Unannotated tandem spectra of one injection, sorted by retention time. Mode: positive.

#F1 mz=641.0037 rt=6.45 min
1. 105.0299 251
2. 199.1480 364
3. 265.1465 241
4. 317.0997 179
5. 320.2681 159
6. 327.2359 205
7. 363.1728 248
8. 397.2123 215
9. 450.9462 162
10. 461.3949 192
11. 520.1710 146
12. 522.2653 172
13. 536.8847 199
14. 561.1630 195
15. 602.0300 999
16. 602.0963 251
17. 603.0162 652
18. 604.0237 222
19. 619.9622 175
20. 639.2610 241
21. 639.3043 155
22. 640.9985 189

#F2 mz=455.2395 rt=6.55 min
1. 107.0844 194
2. 165.0996 154
3. 182.0804 228
4. 185.0146 146
5. 218.0439 186
6. 250.8858 210
7. 258.8239 72
8. 270.9301 72
9. 283.1183 66
10. 306.7930 106
11. 321.2135 98
12. 342.2165 178
13. 344.3033 144
14. 369.2478 118
15. 374.2679 118
16. 374.9347 152
17. 380.1098 142
18. 395.2245 66
19. 397.2393 282
20. 409.2839 68
21. 431.1203 98
22. 455.2410 999

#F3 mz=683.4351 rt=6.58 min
1. 207.0009 105
2. 213.1316 102
3. 239.0964 78
4. 239.1750 59
5. 247.2041 97
6. 385.0200 74
7. 389.1356 88
8. 404.1402 57
9. 411.2038 57
10. 415.0618 91
11. 433.0842 74
12. 445.1768 97
13. 450.7933 41
14. 477.0168 87
15. 510.3708 82
16. 524.9672 121
17. 623.3545 122
18. 662.4968 110
19. 681.2515 130
20. 683.4338 999

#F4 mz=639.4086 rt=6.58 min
1. 120.9634 111
2. 130.9878 69
3. 132.0915 113
4. 147.0792 86
5. 163.1053 98
6. 199.0872 78
7. 201.1624 78
8. 296.8361 111
9. 305.1577 95
10. 327.2003 107
11. 351.9507 75
12. 355.1486 88
13. 360.2431 78
14. 382.8754 71
15. 437.3051 73
16. 470.9541 111
17. 477.2032 116
18. 501.0313 126
19. 602.0333 137
20. 636.4135 67
21. 637.3240 73
22. 639.4060 999

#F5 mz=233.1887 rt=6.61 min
1. 95.0825 64
2. 119.0822 57
3. 133.0609 47
4. 133.0982 56
5. 134.0678 46
6. 143.0852 33
7. 144.0560 45
8. 159.0795 46
9. 160.0835 49
10. 161.0796 44
11. 161.1082 130
12. 169.1068 64
13. 173.1181 43
14. 175.1039 65
15. 177.1232 53
16. 201.1262 148
17. 202.1320 42
18. 203.1394 25
19. 207.1094 42
20. 217.1548 677
21. 218.1644 147
22. 233.1872 999

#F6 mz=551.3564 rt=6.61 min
1. 156.0786 57
2. 182.0767 58
3. 186.0845 58
4. 200.0923 65
5. 212.1100 48
6. 281.9489 60
7. 282.2703 49
8. 291.1879 52
9. 330.9719 60
10. 331.1733 101
11. 344.8888 54
12. 348.1436 50
13. 356.7641 49
14. 369.1968 64
15. 370.9223 46
16. 437.1838 51
17. 465.2314 71
18. 493.2715 44
19. 494.0106 49
20. 495.2873 48
21. 541.7717 42
22. 551.3541 999

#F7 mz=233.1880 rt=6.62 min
1. 107.0825 49
2. 119.0850 50
3. 133.0626 35
4. 133.0973 33
5. 140.9975 52
6. 143.0835 59
7. 147.0501 38
8. 149.9371 49
9. 150.0647 35
10. 158.1084 35
11. 159.0836 51
12. 161.0948 218
13. 163.1156 39
14. 170.1048 35
15. 175.1058 48
16. 177.1118 34
17. 201.1275 115
18. 202.1313 117
19. 209.1335 37
20. 217.1557 999
21. 218.1592 113
22. 233.1855 772

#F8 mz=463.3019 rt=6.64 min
1. 105.0670 129
2. 111.0401 72
3. 138.9728 48
4. 205.1910 88
5. 206.2007 97
6. 284.2239 51
7. 293.0922 62
8. 294.1248 104
9. 336.1456 91
10. 339.1967 107
11. 343.1941 52
12. 344.1487 75
13. 360.1381 88
14. 375.1815 91
15. 376.1780 33
16. 377.1874 52
17. 393.1975 155
18. 394.2030 50
19. 397.1778 95
20. 397.2695 72
21. 415.3199 52
22. 463.3032 999

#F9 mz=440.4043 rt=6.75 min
1. 102.0888 251
2. 193.0072 97
3. 239.0099 113
4. 283.2613 269
5. 284.2570 151
6. 301.2883 91
7. 340.3138 999
8. 341.2787 130
9. 359.1481 81
10. 366.3376 100
11. 391.0238 90
12. 437.9559 52
13. 440.4030 184

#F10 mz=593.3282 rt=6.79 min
1. 163.1095 87
2. 223.9173 73
3. 231.9463 39
4. 265.1245 85
5. 335.1228 73
6. 384.9919 68
7. 394.0232 64
8. 434.3114 88
9. 491.1604 79
10. 531.1130 114
11. 533.3549 71
12. 535.2389 65
13. 574.5230 61
14. 576.1505 52
15. 591.2787 44
16. 593.3370 999

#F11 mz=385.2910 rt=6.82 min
1. 109.0985 76
2. 139.1086 72
3. 175.0009 70
4. 195.0999 42
5. 199.0261 85
6. 204.8764 71
7. 237.1062 54
8. 252.0766 115
9. 297.0957 67
10. 353.9398 44
11. 360.2351 50
12. 361.2256 32
13. 385.2922 999

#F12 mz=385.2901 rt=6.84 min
1. 102.0181 171
2. 121.0645 118
3. 144.9920 158
4. 152.0266 138
5. 158.1202 160
6. 165.1010 79
7. 262.9829 143
8. 271.9966 143
9. 288.2658 97
10. 297.0885 44
11. 309.9267 57
12. 314.9502 119
13. 324.3318 101
14. 385.2949 999

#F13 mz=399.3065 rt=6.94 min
1. 154.9814 29
2. 171.0916 36
3. 179.9733 36
4. 227.1141 23
5. 231.9664 27
6. 266.2062 57
7. 271.9302 53
8. 277.9653 59
9. 313.2035 38
10. 317.1048 51
11. 327.2291 28
12. 333.9456 46
13. 352.9509 63
14. 353.9404 35
15. 355.2043 44
16. 368.1091 34
17. 373.9590 53
18. 395.9644 36
19. 397.2068 54
20. 399.3084 999

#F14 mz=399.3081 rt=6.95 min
1. 111.0759 72
2. 113.9583 47
3. 116.9792 86
4. 117.9599 109
5. 118.9669 20
6. 133.9699 46
7. 184.1242 57
8. 188.0066 41
9. 204.9797 50
10. 205.0129 65
11. 229.9168 39
12. 238.0237 46
13. 257.1997 38
14. 274.9290 51
15. 307.1743 53
16. 308.9608 59
17. 318.9711 53
18. 375.1575 36
19. 397.2849 46
20. 399.3044 999

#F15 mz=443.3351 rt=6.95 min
1. 177.0569 83
2. 183.0204 35
3. 205.0840 61
4. 257.0479 73
5. 304.0302 33
6. 316.1300 36
7. 331.1350 51
8. 333.1700 84
9. 337.0032 56
10. 365.8194 65
11. 443.3300 999

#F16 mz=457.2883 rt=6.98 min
1. 120.0803 96
2. 155.0722 109
3. 179.1007 127
4. 184.0674 40
5. 190.1173 123
6. 199.1543 81
7. 209.1184 106
8. 210.1182 96
9. 217.1827 99
10. 226.0928 80
11. 229.0983 93
12. 283.2508 78
13. 341.1846 124
14. 345.8519 89
15. 401.1374 59
16. 416.2682 102
17. 421.2862 98
18. 437.1784 54
19. 457.2932 999

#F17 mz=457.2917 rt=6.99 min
1. 107.0801 61
2. 163.1348 97
3. 168.0837 108
4. 172.1092 87
5. 175.1052 88
6. 181.1179 153
7. 182.1292 87
8. 190.1210 220
9. 208.1294 121
10. 226.1390 63
11. 227.1419 130
12. 242.9684 66
13. 263.9847 44
14. 303.0941 53
15. 314.2102 44
16. 343.1989 59
17. 354.2031 73
18. 359.1799 71
19. 398.2085 51
20. 402.2128 72
21. 411.2742 63
22. 457.2892 999

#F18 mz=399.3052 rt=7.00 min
1. 115.9560 203
2. 185.9445 65
3. 185.9788 79
4. 227.0638 56
5. 228.8920 76
6. 230.9857 35
7. 254.1422 79
8. 270.9749 44
9. 271.9534 34
10. 285.0538 54
11. 285.1058 40
12. 293.1968 55
13. 297.2276 68
14. 333.9503 53
15. 341.1744 57
16. 352.9941 59
17. 359.1531 79
18. 377.1308 46
19. 395.9804 74
20. 397.2268 62
21. 399.3063 999

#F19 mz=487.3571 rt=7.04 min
1. 133.1023 109
2. 162.0602 102
3. 171.0969 83
4. 189.1043 95
5. 218.1000 67
6. 246.1444 111
7. 264.1191 56
8. 308.9417 66
9. 327.8893 69
10. 331.0603 65
11. 359.2335 79
12. 360.2027 115
13. 377.2259 135
14. 378.2257 79
15. 393.0967 78
16. 485.0990 126
17. 487.3539 999

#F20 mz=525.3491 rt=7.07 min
1. 173.0761 62
2. 175.1342 68
3. 206.1179 56
4. 231.0442 70
5. 234.1507 74
6. 274.1487 57
7. 286.1145 40
8. 292.0595 68
9. 294.1447 67
10. 294.1674 50
11. 295.1697 47
12. 295.2135 40
13. 297.1454 84
14. 313.1832 67
15. 371.2228 38
16. 391.2452 42
17. 426.1159 54
18. 446.0196 53
19. 463.2545 54
20. 487.3145 39
21. 522.3324 68
22. 525.3462 999

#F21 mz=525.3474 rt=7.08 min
1. 173.0636 77
2. 174.1279 79
3. 175.1233 115
4. 217.1375 87
5. 333.9984 77
6. 335.1898 82
7. 358.9228 59
8. 390.2521 86
9. 393.9216 44
10. 396.9771 34
11. 416.1920 96
12. 447.3007 90
13. 463.2426 50
14. 466.1725 76
15. 518.5804 81
16. 522.2557 64
17. 523.2888 102
18. 523.3561 111
19. 525.3481 999

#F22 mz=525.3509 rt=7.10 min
1. 96.0818 182
2. 269.0609 54
3. 285.1035 108
4. 321.0818 88
5. 331.2181 67
6. 377.2030 65
7. 389.2519 95
8. 401.1965 63
9. 416.2082 70
10. 418.1498 107
11. 443.9880 49
12. 447.2824 76
13. 461.1273 90
14. 523.3260 96
15. 525.3503 999

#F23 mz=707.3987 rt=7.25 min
1. 155.0152 34
2. 165.1648 39
3. 169.1029 26
4. 184.0772 32
5. 209.1552 35
6. 229.1512 34
7. 252.8684 36
8. 366.7246 21
9. 397.1667 32
10. 402.1808 24
11. 480.3807 22
12. 488.0736 25
13. 502.3576 30
14. 551.4972 36
15. 551.5275 28
16. 627.3512 24
17. 640.3718 30
18. 644.4241 24
19. 645.3307 28
20. 699.2346 21
21. 705.2026 36
22. 707.3944 999

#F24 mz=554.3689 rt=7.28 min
1. 97.9967 72
2. 114.0516 59
3. 211.9432 61
4. 224.9500 59
5. 232.1294 75
6. 256.9331 77
7. 267.1301 66
8. 283.2288 53
9. 283.2641 168
10. 303.0359 50
11. 311.2017 51
12. 321.0424 62
13. 340.3249 138
14. 385.2049 54
15. 447.2913 84
16. 487.3221 57
17. 490.2396 66
18. 497.2893 171
19. 505.3942 54
20. 539.1700 70
21. 552.3469 128
22. 554.3731 999

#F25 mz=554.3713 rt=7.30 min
1. 139.0687 44
2. 171.1091 57
3. 177.1333 63
4. 249.1132 56
5. 252.1779 62
6. 255.1638 58
7. 255.2276 50
8. 263.1245 56
9. 275.1171 39
10. 279.1591 44
11. 283.2512 41
12. 285.1296 49
13. 293.1218 51
14. 331.2080 37
15. 340.3222 124
16. 353.2636 64
17. 372.2350 47
18. 390.2576 104
19. 427.3344 50
20. 429.2744 37
21. 497.2730 48
22. 554.3676 999

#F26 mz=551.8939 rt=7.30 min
1. 133.0611 424
2. 176.1380 684
3. 234.1680 484
4. 235.1329 454
5. 252.7922 448
6. 263.1382 569
7. 299.2528 351
8. 313.1901 418
9. 315.1435 297
10. 331.2021 369
11. 336.0472 357
12. 340.3217 605
13. 347.0813 400
14. 351.2516 400
15. 366.3219 448
16. 373.2776 551
17. 389.2843 533
18. 404.1103 303
19. 445.2968 430
20. 495.2888 999
21. 515.0225 454
22. 549.3735 497

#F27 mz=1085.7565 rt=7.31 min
1. 184.1319 951
2. 217.0863 666
3. 253.0961 713
4. 293.2222 999
5. 311.1497 409
6. 340.1571 618
7. 341.9576 533
8. 345.1292 704
9. 450.3078 542
10. 541.1718 514
11. 548.3118 476
12. 550.4993 371
13. 551.4470 399
14. 574.9792 542
15. 587.2409 599
16. 612.3888 552
17. 626.8551 504
18. 790.3910 438
19. 838.4753 542
20. 866.5392 580
21. 873.0931 542
22. 954.7238 456

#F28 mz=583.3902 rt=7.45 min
1. 147.0327 151
2. 191.0733 106
3. 193.0422 96
4. 211.0937 151
5. 233.1798 113
6. 237.1401 125
7. 261.1255 88
8. 265.1089 78
9. 297.2130 84
10. 301.1411 89
11. 339.2081 95
12. 366.3326 136
13. 414.8008 94
14. 437.1759 136
15. 452.2619 99
16. 475.9940 105
17. 489.3584 83
18. 521.3212 106
19. 554.9695 135
20. 556.2844 140
21. 558.0224 406
22. 583.3879 999

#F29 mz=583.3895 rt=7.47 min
1. 115.0741 57
2. 158.0719 71
3. 199.1664 39
4. 211.0895 64
5. 212.1128 43
6. 221.1105 41
7. 249.1423 61
8. 252.2169 54
9. 316.9109 50
10. 330.9798 38
11. 331.2043 76
12. 331.2337 47
13. 366.3394 43
14. 393.3599 46
15. 470.2544 59
16. 482.8769 43
17. 547.3669 67
18. 557.9799 60
19. 558.0417 54
20. 561.3697 43
21. 581.2902 59
22. 583.3900 999

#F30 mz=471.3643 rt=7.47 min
1. 151.0691 72
2. 151.8785 82
3. 164.9542 56
4. 165.0868 999
5. 181.1198 347
6. 192.1002 65
7. 193.0813 82
8. 205.1237 51
9. 233.1138 91
10. 253.0506 79
11. 274.1614 40
12. 283.2617 67
13. 310.0023 58
14. 312.2979 70
15. 325.2377 292
16. 368.3196 43
17. 368.3520 107
18. 369.3535 179
19. 414.2581 89
20. 468.4410 95
21. 468.8780 89
22. 469.4348 56

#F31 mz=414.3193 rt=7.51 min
1. 101.0678 118
2. 101.8716 158
3. 102.0525 682
4. 103.0569 149
5. 126.0470 110
6. 154.0483 91
7. 162.0761 135
8. 172.0209 152
9. 172.0565 999
10. 173.0577 234
11. 192.9889 116
12. 216.1901 78
13. 242.1677 116
14. 281.1487 116
15. 284.1746 143
16. 317.2825 119
17. 412.3484 89
18. 414.3147 149

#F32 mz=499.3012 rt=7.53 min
1. 165.0881 340
2. 181.1191 206
3. 208.1294 45
4. 225.1225 67
5. 236.1208 50
6. 237.0954 52
7. 253.1658 104
8. 292.0652 83
9. 294.9031 46
10. 307.1099 55
11. 319.2260 54
12. 373.1005 43
13. 397.2925 80
14. 418.2029 61
15. 420.2435 43
16. 430.2658 55
17. 441.2141 36
18. 444.2946 55
19. 499.2975 999

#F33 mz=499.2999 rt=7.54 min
1. 137.0048 69
2. 139.0689 69
3. 160.1167 31
4. 165.0857 381
5. 166.0878 70
6. 178.9529 100
7. 181.1184 110
8. 208.1279 230
9. 236.1245 75
10. 237.1352 87
11. 238.1308 61
12. 254.1451 30
13. 284.1993 26
14. 333.9500 59
15. 372.0301 27
16. 381.2705 43
17. 416.3248 54
18. 497.3577 58
19. 499.3053 999

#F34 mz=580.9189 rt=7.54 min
1. 139.0483 816
2. 249.1245 658
3. 254.8206 536
4. 319.2332 585
5. 329.2866 609
6. 367.2519 621
7. 389.2620 670
8. 393.2185 779
9. 423.1248 767
10. 434.0453 816
11. 457.2832 865
12. 468.3900 914
13. 541.2542 524
14. 557.7329 463
15. 565.0734 378
16. 578.5337 999
17. 579.3134 548
18. 579.3506 755

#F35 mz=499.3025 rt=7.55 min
1. 135.0832 105
2. 136.9290 87
3. 181.0471 42
4. 181.1171 237
5. 206.1094 72
6. 219.1341 88
7. 231.1137 89
8. 236.1303 88
9. 284.1197 111
10. 358.7533 116
11. 387.2527 93
12. 387.3401 84
13. 433.4662 115
14. 473.8560 41
15. 497.2667 46
16. 499.3052 999

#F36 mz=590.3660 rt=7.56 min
1. 127.0347 179
2. 128.9522 129
3. 136.0067 126
4. 142.0619 143
5. 205.0860 169
6. 207.1359 145
7. 223.1065 238
8. 234.1466 308
9. 262.1421 136
10. 280.1524 417
11. 281.1584 126
12. 311.2975 127
13. 361.1520 141
14. 423.2832 141
15. 471.3329 150
16. 474.3097 126
17. 478.2262 217
18. 530.3494 420
19. 533.3312 193
20. 554.8753 127
21. 588.3308 129
22. 590.3730 999

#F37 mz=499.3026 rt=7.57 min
1. 165.0890 116
2. 181.0508 87
3. 181.1381 85
4. 189.0879 93
5. 206.1090 47
6. 207.1322 87
7. 208.1403 68
8. 236.1252 83
9. 236.1612 55
10. 237.1263 113
11. 253.1729 135
12. 261.1349 61
13. 290.1317 26
14. 295.1661 100
15. 307.0093 54
16. 312.3033 52
17. 328.2153 84
18. 390.1851 90
19. 460.2903 84
20. 496.3884 48
21. 499.3057 999

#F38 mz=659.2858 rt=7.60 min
1. 267.1067 89
2. 267.9884 106
3. 311.0849 120
4. 327.0824 66
5. 333.1700 74
6. 357.0684 75
7. 393.1707 98
8. 399.7556 85
9. 473.3049 117
10. 499.3023 86
11. 499.3625 74
12. 503.3008 95
13. 521.2452 129
14. 552.6957 57
15. 580.7120 145
16. 583.2693 72
17. 588.1143 55
18. 599.3732 80
19. 599.4282 89
20. 638.3054 89
21. 656.3719 101
22. 659.2845 999

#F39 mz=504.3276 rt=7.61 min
1. 136.0120 138
2. 172.1068 156
3. 190.1208 176
4. 208.1341 225
5. 219.1219 104
6. 236.1266 284
7. 247.0885 138
8. 249.1076 298
9. 254.1337 288
10. 264.1983 134
11. 276.1303 151
12. 278.1638 104
13. 330.1579 136
14. 332.1779 350
15. 366.8914 107
16. 388.2365 107
17. 392.2063 181
18. 442.3008 241
19. 444.3096 521
20. 445.3086 275
21. 502.3116 136
22. 504.3279 999

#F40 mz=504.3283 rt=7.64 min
1. 162.1303 182
2. 174.1245 53
3. 179.1089 58
4. 180.1372 60
5. 190.1214 121
6. 193.1192 53
7. 208.1330 96
8. 209.1459 114
9. 218.1144 56
10. 236.1239 341
11. 237.1319 87
12. 249.1082 56
13. 254.1359 100
14. 330.1644 68
15. 332.1869 178
16. 333.1943 54
17. 388.2399 60
18. 392.2079 131
19. 393.2125 107
20. 444.3050 458
21. 445.3050 127
22. 504.3301 999

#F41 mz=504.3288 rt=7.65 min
1. 98.0567 95
2. 135.1174 84
3. 145.1001 70
4. 180.1347 87
5. 188.1140 71
6. 190.1208 206
7. 191.1054 78
8. 208.1332 102
9. 223.0593 78
10. 236.1277 357
11. 239.1601 85
12. 247.1005 87
13. 254.1410 113
14. 267.1264 70
15. 277.1383 79
16. 305.1742 75
17. 332.1831 167
18. 388.2405 88
19. 392.1989 101
20. 444.3115 431
21. 445.3257 140
22. 504.3339 999

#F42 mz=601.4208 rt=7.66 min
1. 117.0933 354
2. 157.1237 999
3. 160.1170 363
4. 185.0605 345
5. 201.1676 327
6. 223.1371 345
7. 237.0751 263
8. 239.1122 395
9. 267.1433 354
10. 279.0839 345
11. 331.2029 268
12. 371.2379 286
13. 389.2602 677
14. 409.2670 354
15. 447.2997 327
16. 487.3278 436
17. 505.3404 799
18. 506.3328 281
19. 521.3936 445
20. 543.3924 549
21. 545.3729 531
22. 563.4052 300

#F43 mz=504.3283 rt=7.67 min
1. 131.0308 69
2. 163.1194 74
3. 164.1143 64
4. 190.1350 92
5. 192.1320 62
6. 209.1158 70
7. 216.1029 101
8. 218.1261 101
9. 219.1183 78
10. 234.1508 63
11. 236.1304 594
12. 237.1371 74
13. 252.1304 157
14. 254.1375 74
15. 332.1970 225
16. 388.2449 71
17. 388.2664 75
18. 392.2202 66
19. 442.2947 87
20. 444.3096 534
21. 445.3202 80
22. 504.3358 999

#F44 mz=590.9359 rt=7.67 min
1. 99.0802 284
2. 108.0844 590
3. 133.0596 253
4. 157.1171 537
5. 192.1350 321
6. 216.0994 349
7. 233.1748 284
8. 234.1536 231
9. 245.1287 256
10. 267.2561 268
11. 280.1471 999
12. 334.2770 240
13. 377.0371 268
14. 414.2586 359
15. 418.2856 331
16. 419.2187 309
17. 471.3242 240
18. 481.2860 303
19. 530.3483 977
20. 531.3578 412
21. 588.3417 384
22. 589.3536 403

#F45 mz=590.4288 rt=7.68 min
1. 117.0881 500
2. 117.9595 211
3. 118.0913 321
4. 145.0967 247
5. 158.1083 360
6. 175.1341 616
7. 176.1015 211
8. 203.0874 208
9. 234.1771 208
10. 245.1283 232
11. 248.9004 271
12. 268.1654 217
13. 275.1299 220
14. 278.1468 280
15. 296.1231 244
16. 349.2594 214
17. 352.2099 238
18. 387.1743 208
19. 504.2705 389
20. 530.3508 999
21. 541.4147 229
22. 588.3531 357

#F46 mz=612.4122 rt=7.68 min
1. 117.0864 33
2. 175.1414 38
3. 187.0764 44
4. 233.1787 33
5. 261.1012 37
6. 261.9104 26
7. 283.2334 32
8. 286.1439 25
9. 306.0582 35
10. 310.7787 60
11. 340.2161 31
12. 355.0783 28
13. 362.9841 26
14. 389.2486 42
15. 393.1957 27
16. 396.2661 25
17. 446.2488 38
18. 447.2911 72
19. 505.3327 46
20. 506.3408 42
21. 545.3401 32
22. 612.4119 999

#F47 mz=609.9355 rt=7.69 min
1. 161.0961 570
2. 175.1372 403
3. 186.1209 324
4. 187.1040 392
5. 244.1323 377
6. 268.1190 382
7. 307.0560 434
8. 317.0867 314
9. 323.3089 303
10. 337.7109 361
11. 362.1551 350
12. 384.2472 471
13. 389.2526 999
14. 411.0079 366
15. 436.2656 303
16. 447.3083 392
17. 475.2885 303
18. 496.2268 303
19. 505.3516 753
20. 511.4049 424
21. 512.2029 350
22. 530.9918 429

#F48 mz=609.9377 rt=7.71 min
1. 117.0885 476
2. 181.0696 496
3. 200.1176 408
4. 213.1144 455
5. 278.1613 408
6. 292.1932 469
7. 304.1862 632
8. 311.1624 415
9. 313.1934 510
10. 328.1836 707
11. 331.2149 700
12. 332.2018 510
13. 371.2356 591
14. 389.2412 754
15. 391.2499 870
16. 447.2975 625
17. 505.3306 598
18. 507.3415 849
19. 547.3314 530
20. 554.4720 537
21. 563.3718 428
22. 608.3986 999

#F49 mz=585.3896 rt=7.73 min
1. 147.1184 115
2. 153.0513 228
3. 171.0610 126
4. 173.0936 118
5. 180.0371 120
6. 192.1043 180
7. 246.1168 147
8. 278.1313 115
9. 317.1800 214
10. 326.2158 118
11. 335.2034 112
12. 372.1909 112
13. 391.2705 182
14. 393.9737 156
15. 421.2488 999
16. 422.2507 136
17. 499.3636 120
18. 525.3694 195
19. 529.8981 129
20. 558.0112 434
21. 559.8640 215
22. 585.3821 153

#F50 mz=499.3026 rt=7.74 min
1. 121.0162 23
2. 184.9851 23
3. 209.1371 29
4. 211.0543 23
5. 237.1580 22
6. 254.1303 21
7. 284.1400 25
8. 300.2034 17
9. 329.2366 16
10. 335.2136 142
11. 336.2136 43
12. 338.2664 9
13. 375.2483 15
14. 417.3514 18
15. 444.1678 22
16. 493.0270 10
17. 497.4623 9
18. 499.3012 999

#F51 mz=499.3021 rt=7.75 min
1. 128.9507 40
2. 149.1304 36
3. 152.1227 46
4. 160.0349 44
5. 165.0912 55
6. 177.0979 67
7. 228.0294 26
8. 234.1012 37
9. 236.1024 30
10. 282.1674 32
11. 335.2122 110
12. 337.2139 41
13. 375.0216 32
14. 387.2117 51
15. 413.2734 34
16. 442.2751 24
17. 456.3095 28
18. 457.0518 28
19. 496.4738 20
20. 496.5116 30
21. 497.3704 21
22. 499.2996 999

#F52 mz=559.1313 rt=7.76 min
1. 149.0625 65
2. 150.0448 87
3. 165.0128 82
4. 193.0850 65
5. 203.1041 70
6. 209.0275 126
7. 223.0673 74
8. 225.0337 158
9. 225.0554 103
10. 227.0364 117
11. 259.0161 68
12. 269.0005 78
13. 281.0458 105
14. 281.1015 84
15. 283.0493 70
16. 301.2078 71
17. 302.0551 71
18. 356.0799 72
19. 358.0603 66
20. 405.8260 69
21. 450.2314 64
22. 559.1316 999

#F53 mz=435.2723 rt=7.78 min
1. 121.0824 111
2. 177.1695 148
3. 181.0235 141
4. 184.8877 122
5. 215.8583 86
6. 259.0688 66
7. 278.1335 109
8. 315.1799 83
9. 320.8213 52
10. 323.1438 332
11. 325.1500 79
12. 352.0688 40
13. 435.2704 999

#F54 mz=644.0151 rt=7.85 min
1. 107.9690 83
2. 114.0806 50
3. 147.1087 52
4. 184.8792 61
5. 241.9882 51
6. 242.8421 48
7. 295.3009 52
8. 301.9193 61
9. 313.1974 59
10. 339.1460 61
11. 381.2646 60
12. 393.1344 58
13. 445.2393 52
14. 468.1944 48
15. 480.7526 71
16. 506.3087 50
17. 527.3789 43
18. 626.3586 50
19. 641.4283 979
20. 641.9319 999
21. 642.3774 44
22. 642.4330 398

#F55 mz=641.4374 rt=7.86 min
1. 109.1009 73
2. 166.1256 58
3. 173.1278 69
4. 184.1753 69
5. 188.1480 65
6. 189.9939 86
7. 215.1641 64
8. 239.0959 51
9. 331.2022 44
10. 361.8369 48
11. 371.2397 38
12. 437.2414 39
13. 447.3154 53
14. 508.3511 53
15. 539.3085 59
16. 551.7482 65
17. 572.2001 40
18. 603.0005 72
19. 607.2330 56
20. 625.5751 54
21. 627.3824 44
22. 641.4362 999

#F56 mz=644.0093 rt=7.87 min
1. 122.0131 95
2. 161.0219 53
3. 166.1272 74
4. 171.0116 83
5. 204.1773 41
6. 211.1639 79
7. 235.1281 53
8. 251.1281 53
9. 277.1409 55
10. 280.0714 43
11. 329.1922 42
12. 353.2413 51
13. 406.1198 39
14. 469.2075 54
15. 502.2911 48
16. 526.9240 47
17. 563.3628 47
18. 641.3676 81
19. 641.4317 849
20. 641.7256 54
21. 641.9335 999
22. 642.4500 339

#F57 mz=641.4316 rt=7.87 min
1. 125.1275 50
2. 175.1260 50
3. 281.1407 27
4. 291.2109 42
5. 294.1579 40
6. 313.1907 68
7. 331.2041 35
8. 340.3849 27
9. 357.2853 41
10. 360.9639 35
11. 382.2751 30
12. 388.2370 36
13. 389.2504 104
14. 429.2997 45
15. 447.2903 26
16. 472.2498 26
17. 477.2831 29
18. 505.3266 43
19. 515.1230 36
20. 558.0020 30
21. 639.3511 27
22. 641.4268 999

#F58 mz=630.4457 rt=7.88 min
1. 115.0754 262
2. 117.0896 537
3. 175.1325 629
4. 200.9495 137
5. 233.1847 178
6. 255.1595 251
7. 281.1640 141
8. 292.2231 156
9. 308.1504 237
10. 313.1920 221
11. 331.2099 205
12. 335.9201 145
13. 371.2390 138
14. 389.2450 634
15. 447.2877 510
16. 460.2685 151
17. 503.3296 165
18. 505.3297 999
19. 556.5677 175
20. 563.3792 500
21. 619.3879 173
22. 621.4163 350

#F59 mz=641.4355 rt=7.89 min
1. 117.0939 38
2. 171.0051 25
3. 186.1126 26
4. 216.9185 24
5. 257.1027 33
6. 274.2035 26
7. 279.1163 36
8. 291.1875 25
9. 305.8109 23
10. 313.1998 35
11. 317.1860 24
12. 332.9554 27
13. 389.2536 58
14. 390.2545 25
15. 445.2606 23
16. 447.2909 26
17. 452.8691 38
18. 506.3453 23
19. 584.3228 25
20. 619.3606 23
21. 622.0342 25
22. 641.4333 999

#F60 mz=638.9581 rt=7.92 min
1. 115.0708 969
2. 181.9389 666
3. 197.0938 511
4. 220.8630 474
5. 233.1820 666
6. 236.1517 437
7. 239.1501 644
8. 242.8442 459
9. 271.1529 451
10. 324.0226 873
11. 331.2175 540
12. 355.1456 459
13. 372.2508 511
14. 389.2284 548
15. 389.2559 703
16. 447.2762 999
17. 468.0362 518
18. 506.3422 444
19. 523.2286 784
20. 619.3867 792
21. 621.2678 518
22. 637.4200 696

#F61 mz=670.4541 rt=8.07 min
1. 115.0839 34
2. 116.0868 33
3. 117.0910 73
4. 207.1027 26
5. 227.1255 33
6. 256.1617 32
7. 300.8039 42
8. 363.2316 31
9. 365.1110 27
10. 390.2609 34
11. 397.2831 41
12. 446.7215 32
13. 447.2938 59
14. 448.3062 63
15. 506.3427 32
16. 544.2988 27
17. 563.3762 44
18. 569.4406 28
19. 622.0488 80
20. 625.0413 46
21. 650.5488 28
22. 670.4593 999

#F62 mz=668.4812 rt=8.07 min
1. 117.0877 124
2. 133.0971 96
3. 157.1213 69
4. 175.1341 113
5. 176.1357 104
6. 210.1087 88
7. 233.1729 81
8. 239.2398 93
9. 352.2893 124
10. 363.3004 100
11. 389.2463 111
12. 390.2559 93
13. 447.2884 102
14. 466.3069 80
15. 524.4688 96
16. 563.3677 150
17. 621.4196 88
18. 621.9496 102
19. 622.0306 999
20. 623.0402 241
21. 624.0342 106
22. 665.4186 79

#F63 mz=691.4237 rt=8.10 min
1. 163.0905 23
2. 177.1393 48
3. 206.1263 27
4. 219.1783 23
5. 254.1205 25
6. 283.2732 26
7. 344.1859 22
8. 355.1287 27
9. 371.2338 21
10. 375.2521 21
11. 385.3143 22
12. 415.1759 28
13. 437.2484 22
14. 446.1887 36
15. 447.1911 28
16. 465.8765 21
17. 549.4966 50
18. 550.4786 31
19. 551.4976 28
20. 552.4922 28
21. 628.3314 31
22. 691.4164 999

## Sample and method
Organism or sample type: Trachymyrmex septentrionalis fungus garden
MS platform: maXis
Sample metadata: extract: DCM:MeOH 2:1; material: fungus garden; method: C18 UHPLC, maXis Q-TOF ESI
Dataset: 20180213 NSF FGA metadata MassIVE
Tags: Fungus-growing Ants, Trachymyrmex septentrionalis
